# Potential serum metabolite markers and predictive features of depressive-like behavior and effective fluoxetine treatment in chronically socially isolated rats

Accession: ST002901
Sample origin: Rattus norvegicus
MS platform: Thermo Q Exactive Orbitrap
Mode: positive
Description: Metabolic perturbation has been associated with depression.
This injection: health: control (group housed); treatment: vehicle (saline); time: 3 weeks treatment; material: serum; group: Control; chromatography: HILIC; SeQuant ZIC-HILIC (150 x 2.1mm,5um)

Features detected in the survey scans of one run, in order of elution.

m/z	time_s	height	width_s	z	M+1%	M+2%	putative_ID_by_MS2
104.1069	1430	1.7e6	80	-	-	-
74.0964	1440	2.7e6	13	-	-	-
74.0964	1487	2.4e6	13	1	6	-
182.9849	1487	2.2e6	17	1	4	7
81.0447	1493	4.9e6	57	1	5	1
83.0603	1510	5.6e7	50	1	5	-
74.0964	1513	2.9e6	57	-	-	-
83.0603	1537	6.4e7	50	1	5	-
81.0447	1537	5.4e6	50	-	-	-
100.0756	1550	3.5e6	64	-	-	-	C5H10NO+
83.0603	1571	6.2e7	34	-	-	-
100.0756	1581	3.6e6	17	-	-	-	C5H10NO+
74.0964	1581	1.8e6	43	-	-	-
104.1068	1581	1.6e6	23	-	-	-
81.0447	1584	6.4e6	17	1	5	1
100.0756	1604	3.8e6	23	-	-	-	C5H10NO+
84.0636	1604	3.0e6	17	-	-	-
95.0603	1604	2.9e6	23	-	-	-
104.1069	1611	1.9e6	30	-	-	-
81.0447	1638	7.1e6	44	-	-	-
83.0603	1641	7.5e7	34	1	4	-
100.0756	1654	4.4e6	44	-	-	-	C5H10NO+
84.0636	1654	4.2e6	64	-	-	-
95.0603	1668	3.4e6	185	-	-	-	C5H7N2+
81.0447	1671	8.1e6	37	1	4	2
104.1068	1671	2.0e6	61	1	6	-
83.0603	1681	9.1e7	17	-	-	-
84.0636	1692	4.9e6	47	-	-	-
81.0448	1695	7.9e6	24	-	-	-
100.0755	1705	5.5e6	64	-	-	-	C5H10NO+
83.0603	1712	1.1e8	37	-	-	-
84.0636	1722	5.3e6	30	-	-	-
104.1068	1732	2.1e6	24	-	-	-
83.0603	1746	1.1e8	37	1	5	-
104.1068	1753	1.9e6	20	-	-	-
83.0603	1766	8.7e7	77	-	-	-
81.0447	1791	6.1e6	32	1	4	1
81.0447	1826	5.8e6	14	-	-	-
95.0603	1837	2.7e6	14	-	-	-
83.0603	1851	4.8e7	32	-	-	-
100.0755	1855	2.3e6	11	-	-	-
83.0602	1869	4.6e7	25	1	5	-
100.0755	1872	3.1e6	43	-	-	-	C5H10NO+
95.0603	1880	2.8e6	39	-	-	-	C5H7N2+
83.0603	1894	4.8e7	18	-	-	-
100.0755	1894	4.3e6	14	-	-	-	C5H10NO+
100.0756	1905	3.6e6	71	-	-	-	C5H10NO+
83.0603	1908	5.0e7	32	-	-	-
81.0447	1922	5.0e6	25	-	-	-	C4H5N2+
81.0448	1940	4.7e6	14	-	-	-	C4H5N2+
81.0447	1951	5.1e6	18	-	-	-
83.0603	1961	5.2e7	46	-	-	-
83.0603	1972	4.2e7	14	-	-	-
